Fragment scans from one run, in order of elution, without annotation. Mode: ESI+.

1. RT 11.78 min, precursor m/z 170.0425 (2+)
170.0430 81
160.9914 14
153.0741 31
152.0702 17
152.0439 18
152.0322 100
142.0497 24
127.5867 16
121.7807 18
114.0552 59
108.8521 15
107.8712 17
98.3197 14
93.9636 15
93.7886 17
93.4601 14
89.3916 15
85.6496 17
85.4574 17
85.4354 15
81.8486 18
81.7799 15
81.7049 15
81.6997 16
81.6532 16
78.3064 14
78.2217 14
78.1891 18
78.1455 23
78.1208 20
77.9395 19
74.8321 19
71.9382 16
71.7504 17
68.0503 17
65.2722 14

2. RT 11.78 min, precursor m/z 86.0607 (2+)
86.0607 55
69.0343 100
68.0503 5
58.0660 2

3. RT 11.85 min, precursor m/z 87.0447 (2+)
104.6505 1
96.2206 1
94.7910 1
87.0448 100
82.7091 1
82.7029 1
82.6559 1
82.6003 1
82.5755 1
82.5364 1
79.1352 1
79.1204 1
79.1005 1
79.0199 1
78.9883 1
77.9397 1
75.8156 1
75.6642 1
72.6564 1
72.5222 1
70.0377 10
69.0344 1
58.9353 1
58.0377 1
51.4157 1
50.4003 1

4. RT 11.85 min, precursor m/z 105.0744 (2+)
115.3886 1
107.8768 2
105.0744 10
96.2199 1
90.0278 1
88.0481 100
87.0640 26
87.0449 10
86.3615 1
85.9699 2
85.8637 1
82.2543 1
82.1961 1
82.1817 1
78.8482 1
78.6601 1
78.6526 1
77.7431 1
75.3710 1
75.3473 1
75.3261 1
70.9229 1
70.0377 27
69.0343 3
50.3742 1

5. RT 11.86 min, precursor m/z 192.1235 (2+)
192.1231 100
174.9992 1
174.1125 4
156.1021 8
138.5627 1
130.0866 2
112.0764 4
110.0971 1
107.8801 1
107.8722 1
101.0605 6
96.2240 1
92.0713 8
84.0816 7
83.0501 1
81.6901 1
78.5277 1
78.5048 1
78.1550 1
77.9423 1
74.0611 1
70.0659 1
64.4131 1
59.0500 1
57.4061 1
56.0505 1
55.0552 8

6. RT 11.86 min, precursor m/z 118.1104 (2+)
101.0603 100
100.0763 36
83.0499 19
82.0659 4
72.0816 4
59.0500 14
56.0504 42
55.0551 56

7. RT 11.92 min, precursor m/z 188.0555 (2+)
188.0555 4
170.0444 5
142.0500 100
114.0554 31
96.0452 3
84.0450 21
68.0503 26

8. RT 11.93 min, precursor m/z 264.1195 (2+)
264.1188 100
218.0527 1
157.3095 1
153.8549 1
132.0770 57
131.9123 1
103.6266 1
98.7711 1
96.2174 1
90.0557 18
87.0560 1
85.6869 1
85.6255 1
81.8662 1
81.8601 1
78.3438 1
78.2059 1
77.9370 1
73.0292 3
57.0344 1
54.1236 1

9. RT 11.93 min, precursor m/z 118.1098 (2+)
101.0602 100
100.0763 33
83.0498 17
82.0660 3
72.0816 4
59.0500 14
56.0504 38
55.0551 52

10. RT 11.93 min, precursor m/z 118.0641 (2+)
101.0602 100
100.0762 33
83.0499 17
82.0658 3
72.0815 4
59.0500 13
56.0504 39
55.0551 50

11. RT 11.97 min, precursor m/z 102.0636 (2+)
102.0635 51
96.2934 2
96.2246 2
95.4931 2
91.0542 2
84.0530 20
84.0451 70
83.2224 2
79.7715 2
79.7653 2
79.5747 3
79.5410 2
77.9394 3
76.4069 3
74.1857 2
73.3430 2
73.2824 3
73.2550 2
73.1255 3
70.3162 2
70.1332 2
64.4141 3
60.0534 24
59.0502 17
58.0661 3
56.0585 100
56.0505 32
55.0551 25
54.1268 2

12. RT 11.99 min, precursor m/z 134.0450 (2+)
134.0451 11
116.0711 3
116.0346 14
107.8720 1
98.0609 1
88.0400 72
87.2075 1
87.0628 1
86.3583 1
79.7886 1
79.6785 1
74.0245 100
73.2923 1
72.0452 1
71.0500 1
70.0297 3

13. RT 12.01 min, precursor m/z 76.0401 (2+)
91.1442 2
87.0827 2
86.3535 3
83.2302 3
79.6717 3
79.6661 2
79.6104 3
79.6000 3
77.9346 3
76.0401 100
74.1852 2
73.1882 2
73.1707 2
73.1646 2
73.1514 2
73.1289 2
73.1228 2
73.1065 4
73.1022 3
73.0768 2
73.0722 2
71.1303 2
70.6890 3
70.2481 3
70.2146 3
70.2081 2
70.1539 2
70.1497 2
70.1076 3
67.3764 2
67.3724 3
64.8091 2
62.4108 2
58.9304 2
58.0662 2
54.1218 2

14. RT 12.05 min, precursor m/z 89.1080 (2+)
72.0816 100
72.0451 2

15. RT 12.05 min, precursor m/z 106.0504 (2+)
106.0505 6
89.0492 4
88.0401 15
85.7912 1
85.7767 1
70.0297 1
60.0453 100

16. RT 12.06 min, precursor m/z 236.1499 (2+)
236.1496 100
218.1389 11
218.0415 1
200.1288 5
182.1177 1
181.7740 1
140.1073 1
136.0973 1
118.0865 4
110.0972 1
107.8649 1
101.0603 7
100.0761 4
94.0844 1
87.1004 6
86.3526 1
86.0972 12
84.0816 2
83.0498 5
82.0660 2
78.4985 1
70.6883 1
70.0661 1
59.0501 2
58.9296 1
58.0661 1
57.0344 2
56.0504 2
55.0552 10

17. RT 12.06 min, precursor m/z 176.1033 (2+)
176.1044 9
159.0766 100
158.0633 3
158.0448 12
141.0660 1
140.0340 4
134.0450 3
130.0498 4
116.0709 6
115.0869 9
114.0555 5
113.0714 28
112.0398 14
101.0241 7
88.0400 1
85.0486 1
84.0450 8
76.0401 7
73.0290 2
70.0660 62
56.0502 1
55.0189 1

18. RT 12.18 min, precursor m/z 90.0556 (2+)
107.8710 7
105.1804 5
100.1929 7
100.1130 5
96.2178 5
90.0558 70
87.0201 6
83.1662 8
83.0892 6
79.6166 6
79.5336 6
79.5184 7
76.3089 7
76.2641 5
76.2391 6
76.1882 5
76.1663 7
73.1436 6
73.1376 5
73.1201 6
73.0848 68
73.0641 7
73.0484 5
73.0330 7
73.0020 7
72.9881 7
72.0816 100
72.0453 21
70.1831 6
70.1430 5
70.1385 7
70.1126 6
70.0781 6
70.0547 6
70.0416 7
67.3865 6

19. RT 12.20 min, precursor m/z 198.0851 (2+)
218.9628 1
198.0851 100
181.0586 23
180.0748 1
164.0316 1
159.0641 1
155.0792 12
153.0636 27
138.0527 26
137.0687 1
107.8749 1
77.9386 1
76.2693 1
73.1247 1

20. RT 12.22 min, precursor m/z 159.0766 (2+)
159.0766 33
142.0500 1
141.0657 2
116.0710 4
115.0870 8
114.0554 15
113.0714 67
97.0764 1
96.0448 1
86.0608 3
70.0660 100
68.0503 1

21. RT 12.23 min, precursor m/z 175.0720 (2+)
184.4573 2
175.0716 100
158.0815 8
157.0610 49
134.0453 2
131.8806 3
130.0864 2
130.0499 22
129.1021 2
129.0660 21
115.0868 7
112.0763 2
111.0556 12
108.9889 2
107.8656 2
102.0553 2
101.7937 2
93.9435 2
89.7429 2
86.3547 2
85.7013 2
85.6000 3
84.0814 9
84.0451 47
83.0611 23
81.8387 2
81.7820 2
78.3619 2
78.3372 2
78.3206 2
77.9337 2
75.0202 2
70.0658 7
68.0503 3
58.9293 2
56.0504 16

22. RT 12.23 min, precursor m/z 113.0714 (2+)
123.3592 1
120.9152 1
118.4125 1
113.0714 21
103.7207 1
96.0648 3
96.0452 2
89.5728 2
89.3855 1
86.0611 5
85.5480 2
85.5159 1
81.7943 1
81.7884 1
78.3346 1
78.2055 1
78.1528 1
77.9358 1
75.0065 1
75.0013 1
74.9761 1
70.0660 100
68.0505 2
59.4485 1
58.9311 1

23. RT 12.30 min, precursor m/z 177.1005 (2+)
160.0803 100
159.0767 6
142.0700 2
117.0745 4
116.0905 8
116.0714 2
115.0869 3
115.0589 4
114.0749 22
113.0714 7
71.0693 37
70.0660 26

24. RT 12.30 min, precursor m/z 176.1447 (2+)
159.0766 100
141.0661 2
133.0972 1
116.0709 5
115.0870 11
114.0553 4
113.0713 27
70.0659 74

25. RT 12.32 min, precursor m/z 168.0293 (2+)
168.0293 100
140.0343 45
122.0240 4
112.0395 1
94.0294 23
78.0345 1
66.0346 4
56.0504 2

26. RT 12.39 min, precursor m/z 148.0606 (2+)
154.6485 1
148.0607 11
132.6114 2
130.0857 4
130.0501 32
104.0711 1
102.0555 31
100.3216 1
96.2178 1
95.6431 1
95.6018 1
91.2068 1
91.2006 1
88.0402 2
87.1524 1
87.1442 1
87.1085 2
87.1025 1
86.0610 2
84.0451 100
83.2803 1
83.2602 1
79.7362 1
79.6991 2
79.6800 1
79.6464 1
76.3438 2
76.3384 1
76.3110 2
73.1965 1
73.1497 1
70.2393 2
70.2103 1
67.4394 1
58.9308 1
56.0504 8

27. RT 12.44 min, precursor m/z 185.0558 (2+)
185.0558 4
183.0597 2
168.0293 100
162.7563 2
159.0342 2
140.8140 2
140.0346 25
122.0241 3
121.9830 2
121.7631 2
107.8559 2
94.6552 3
94.6222 3
94.0292 17
86.3369 3
82.5453 2
82.5330 2
82.4624 3
79.1572 2
79.1280 3
79.0198 2
79.0147 2
78.9200 2
78.8950 3
78.8898 2
78.8705 2
75.5731 3
72.4955 2
52.5750 2

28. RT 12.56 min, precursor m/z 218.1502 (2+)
226.0560 1
218.1503 49
202.4441 1
201.1238 19
200.1410 4
183.1131 2
176.2043 1
154.5988 1
150.8658 1
147.1130 18
141.9211 1
132.5354 1
130.0867 6
129.1025 25
111.0798 1
107.8629 1
101.1081 4
100.3568 1
96.2099 1
87.2305 1
84.0815 100
82.9901 1
79.4953 1
76.0863 1
72.9526 1
70.6866 1
64.4061 1
56.0503 4

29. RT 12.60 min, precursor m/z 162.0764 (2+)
182.4927 5
162.0760 100
154.4684 5
144.0657 92
138.5456 5
132.4342 5
127.0392 21
126.0553 9
121.7689 5
115.0399 33
107.8626 7
97.0289 71
96.0451 19
86.3482 6
85.0293 9
84.0449 10
83.2053 5
82.9698 7
79.4044 7
76.0636 5
73.3776 4
73.3314 4
72.0451 9
69.0342 19
67.6119 6
60.0452 8
58.6897 4
56.0504 5
54.1183 6

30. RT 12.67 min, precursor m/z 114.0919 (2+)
116.4927 1
114.0918 100
107.8681 1
97.0654 2
96.2153 1
96.0812 5
86.8727 1
86.7539 1
86.3542 1
83.1414 1
83.0534 1
79.5341 1
79.4808 1
79.4266 1
79.4077 1
79.3512 1
79.0549 8
76.2108 1
76.1336 1
76.0413 1
72.9988 1
72.9944 1
72.9849 1
72.9071 1
72.8848 1
72.0815 4
69.9629 2
69.9418 1
69.0707 5
68.0502 4
67.3999 1
67.1933 1
64.4089 1
58.9301 1
54.5038 1
54.1217 1

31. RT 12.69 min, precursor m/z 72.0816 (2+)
86.7051 1
86.6993 1
86.3537 1
82.9534 1
82.8932 1
79.3273 1
75.9868 1
72.0816 100
69.9591 1
69.9129 1
69.9087 1
69.8923 1
67.1435 1
64.5356 1
55.0551 4

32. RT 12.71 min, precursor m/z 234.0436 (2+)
217.1074 6
192.0326 100
184.4628 1
174.0228 1
154.2636 1
146.0272 69
144.9931 27
121.7761 2
112.0739 6
107.8739 1
105.0461 1
105.0011 2
100.0221 19
96.2172 1
90.6405 1
90.6334 1
88.0400 6
86.9907 5
86.5912 1
86.3577 1
82.8283 1
79.2986 1
79.2670 2
79.2237 1
79.1805 1
79.1683 1
75.9310 2
75.9261 1
75.9017 1
75.8673 1
72.8008 1
72.7963 1
70.6908 1
69.7919 1
58.9959 13
54.1237 1

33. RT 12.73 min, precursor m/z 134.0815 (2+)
134.0812 31
121.7792 6
121.7697 5
117.0549 9
116.0711 29
107.8705 6
104.1991 5
99.0444 7
98.0607 100
94.4811 5
94.4055 4
90.1532 5
86.2253 5
86.1620 5
86.1140 5
86.0848 5
85.9307 5
82.4019 5
82.3718 5
82.3388 4
82.3331 5
78.7907 5
78.7857 6
78.7798 4
78.7714 5
78.6920 5
77.7466 4
75.4724 6
73.0795 4
72.3025 4
71.0501 20
70.0660 7
64.0827 5
56.0505 19
55.0188 17
50.1377 4

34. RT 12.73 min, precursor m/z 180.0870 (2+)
180.0871 21
163.1332 4
162.0762 100
153.8340 4
144.0657 26
134.0817 11
131.8853 4
127.0394 5
121.7657 3
117.0550 5
116.0021 3
98.0611 5
97.9921 15
97.0293 10
94.6329 3
89.0607 4
86.4659 4
86.4392 4
86.3778 3
86.3475 4
82.6606 3
82.5775 3
82.5560 3
79.1750 3
79.1129 3
79.1073 5
79.0880 4
75.8362 4
75.7779 4
75.7044 3
72.6541 4
71.4254 3
70.6841 3
69.0342 5
56.9656 25
54.1164 3

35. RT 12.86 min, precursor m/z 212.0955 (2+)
212.0953 100
168.0693 1
123.0113 3
90.0920 3
88.0763 2
72.0816 4
59.0501 1
58.0660 5

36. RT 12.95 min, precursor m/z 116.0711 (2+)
121.7866 2
116.0709 32
107.8773 2
86.4467 1
82.4706 1
82.0352 1
79.1118 2
79.0893 1
79.0345 2
78.9780 1
77.9407 1
77.7477 1
75.6534 1
72.6372 2
72.5888 1
72.4708 1
70.0659 100
69.7249 1
69.6849 1
66.9573 1
66.9400 2
58.9340 1
58.1518 1
54.1268 1
53.0235 1
50.9190 1

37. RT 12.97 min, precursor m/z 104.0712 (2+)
121.7879 10
110.3064 11
107.8830 9
104.0711 72
99.8097 15
90.7610 10
90.7432 12
87.0448 77
86.6695 11
86.6640 17
86.6507 10
86.0604 65
83.1389 10
82.8736 10
82.8584 15
82.8535 11
79.3079 10
79.2936 29
79.2889 10
79.2819 11
79.2686 13
75.9586 10
75.9542 10
72.8298 10
72.8253 27
72.8211 14
72.8034 9
69.8864 12
69.8822 15
69.8782 12
68.0503 9
67.1175 13
67.1135 9
64.5066 11
64.3443 9
58.0660 100

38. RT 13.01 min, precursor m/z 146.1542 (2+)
159.0569 1
154.2790 1
146.1541 100
110.3849 1
107.8700 2
95.1849 1
91.3210 1
90.8068 2
87.0806 1
87.0446 1
86.7679 1
86.7245 1
86.6569 1
82.9562 1
82.9160 2
79.3860 1
79.3742 1
79.3485 2
79.3083 1
76.0419 1
76.0111 1
75.9689 1
75.9364 1
72.9085 1
72.8753 2
72.8402 1
72.7808 1
72.0816 4
70.6912 1
69.9514 1
69.0707 9
67.1632 1
64.4095 1
60.0817 20
58.9320 1
58.0662 1

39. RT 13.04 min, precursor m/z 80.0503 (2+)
80.0502 100
53.0395 1

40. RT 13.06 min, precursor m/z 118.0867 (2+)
138.5544 2
132.5599 2
129.4906 2
121.7968 2
118.0865 20
109.5686 2
109.3933 2
101.0602 35
100.0764 20
99.0554 2
94.5874 2
86.3612 3
85.9717 2
85.9046 2
83.0498 4
82.3275 2
82.2954 3
82.1939 2
82.1322 2
82.1058 2
78.8098 2
78.7852 2
78.6941 2
78.6026 2
77.9425 3
75.4302 3
75.2954 2
75.2603 2
72.2937 2
72.0816 100
69.3099 2
64.4146 2
59.0501 11
56.0504 24
55.0552 39

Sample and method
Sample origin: Homo sapiens
Mass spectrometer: Thermo Q Exactive HF hybrid Orbitrap
This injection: material: feces; clinical group: peanut allergic; chromatography: HILIC; SeQuant ZIC-pHILIC (150 x 2.1 mm,5um); allergic infant: Allergic 8 yrs
Study: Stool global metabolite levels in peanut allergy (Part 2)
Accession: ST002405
